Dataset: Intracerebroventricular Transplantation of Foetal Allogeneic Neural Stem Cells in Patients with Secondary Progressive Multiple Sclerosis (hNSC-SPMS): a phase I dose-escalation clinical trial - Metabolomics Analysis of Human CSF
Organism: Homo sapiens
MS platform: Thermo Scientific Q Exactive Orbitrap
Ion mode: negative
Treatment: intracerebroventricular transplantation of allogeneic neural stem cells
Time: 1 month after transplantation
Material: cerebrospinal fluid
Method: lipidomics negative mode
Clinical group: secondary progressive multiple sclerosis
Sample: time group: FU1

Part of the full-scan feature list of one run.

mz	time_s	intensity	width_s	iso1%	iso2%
185.0926	211	1.4e4	40	-	-
203.9904	211	1.0e4	20	-	-
223.1198	211	9.5e3	6	-	-
192.1025	211	9.1e3	3	-	-
142.0863	211	8.7e3	7	-	-
127.0865	211	1.3e4	72	-	-
432.1243	211	1.2e4	16	-	-
208.9499	211	2.9e4	89	-	-
142.0192	211	9.4e3	8	-	-
201.3227	212	1.1e4	7	-	-
174.0013	213	2.7e4	65	-	-
199.1084	213	1.2e4	49	-	-
185.0813	213	1.1e4	48	-	-
281.1251	213	1.0e4	3	-	-
148.0506	213	8.5e3	10	-	-
215.0927	213	9.0e3	3	-	-
182.0928	214	1.2e4	26	-	-
135.0553	214	1.1e4	10	-	-
547.4226	214	3.3e4	19	41	-
271.2283	214	1.1e4	26	-	-
202.0982	214	1.1e4	8	-	-
300.0444	214	1.1e4	5	-	-
346.0372	214	9.8e3	17	-	-
567.0061	214	9.3e3	3	-	-
683.5841	215	1.3e4	4	59	-
199.0457	215	1.4e4	77	-	-
270.2159	215	9.5e3	6	-	-
202.1444	215	8.7e3	7	-	-
192.8559	216	8.3e3	3	-	-
627.5211	216	8.3e3	3	-	-
427.0024	216	7.6e3	4	-	-
220.1091	216	8.6e3	9	-	-
140.0818	216	8.0e3	3	-	-
139.0502	216	7.7e3	8	-	-
142.0192	217	7.7e3	3	-	-
126.0548	218	1.2e4	64	-	-
618.4856	218	3.0e4	13	30	-
220.0138	218	1.3e4	78	-	-
403.0005	218	1.1e4	10	-	-
184.1337	218	8.7e3	11	-	-
205.0005	218	8.5e3	5	-	-
262.1563	219	1.3e4	11	-	-
181.9521	219	9.6e3	11	-	-
178.9423	219	9.4e3	18	-	-
194.1181	219	8.3e3	2	-	-
168.0771	219	7.9e3	4	-	-
272.1507	219	1.0e4	8	-	-
485.0039	219	9.7e3	3	-	-
339.3272	219	9.5e3	15	-	-
198.1243	219	8.3e3	9	-	-
226.1083	219	8.2e3	21	-	-
204.1237	219	7.5e3	5	-	-
183.1021	220	1.0e4	10	-	-
302.1976	220	7.3e3	3	-	-
169.0862	220	1.2e4	31	-	-
175.1332	220	7.4e3	4	-	-
655.5528	220	2.7e4	4	52	-
143.9904	220	6.7e3	7	-	-
617.4830	221	5.2e4	16	-	-
605.4468	221	1.8e4	15	55	-
203.9904	221	9.0e3	3	-	-
755.5275	221	8.9e3	4	-	-
205.0978	221	8.4e3	4	-	-
214.1083	221	7.5e3	5	-	-
223.3764	221	1.5e4	4	-	-
691.5196	221	8.8e3	6	-	-
673.5637	222	1.4e4	11	-	-
701.5418	222	6.1e4	15	54	-
782.5473	222	1.4e4	13	79	-
674.5675	222	9.8e3	6	-	-
270.2159	222	9.1e3	10	-	-
747.5461	222	8.9e3	3	-	-
395.0691	223	8.5e3	8	-	-
200.1733	223	7.7e3	7	-	-
683.5841	224	2.5e4	5	50	-
706.5726	224	1.3e4	16	-	-
187.1082	224	1.0e4	44	-	-
213.1241	224	9.5e3	34	-	-
644.5769	224	7.8e3	3	-	-
687.5794	224	7.3e4	18	-	-
142.0499	224	9.6e3	6	-	-
340.2035	224	8.5e3	7	-	-
418.1959	224	9.3e3	12	-	-
192.9944	224	8.8e3	17	-	-
215.0926	224	7.2e3	12	-	-
703.5426	225	1.3e4	17	-	-
702.3373	225	7.3e3	5	-	-
208.0974	225	6.2e3	4	-	-
677.5506	225	7.9e4	15	56	43
704.5691	225	7.3e4	15	-	-
316.0756	225	1.2e4	15	-	-
723.5645	225	1.0e4	10	-	-
219.1136	225	8.0e3	5	-	-
413.2224	225	7.5e3	4	-	-
688.5803	226	4.5e4	15	43	-
737.5175	226	7.6e3	6	-	-
242.1398	226	7.4e3	6	-	-
289.0321	226	7.5e3	5	-	-
175.1332	226	7.0e3	4	-	-
140.0818	227	9.1e3	14	-	-
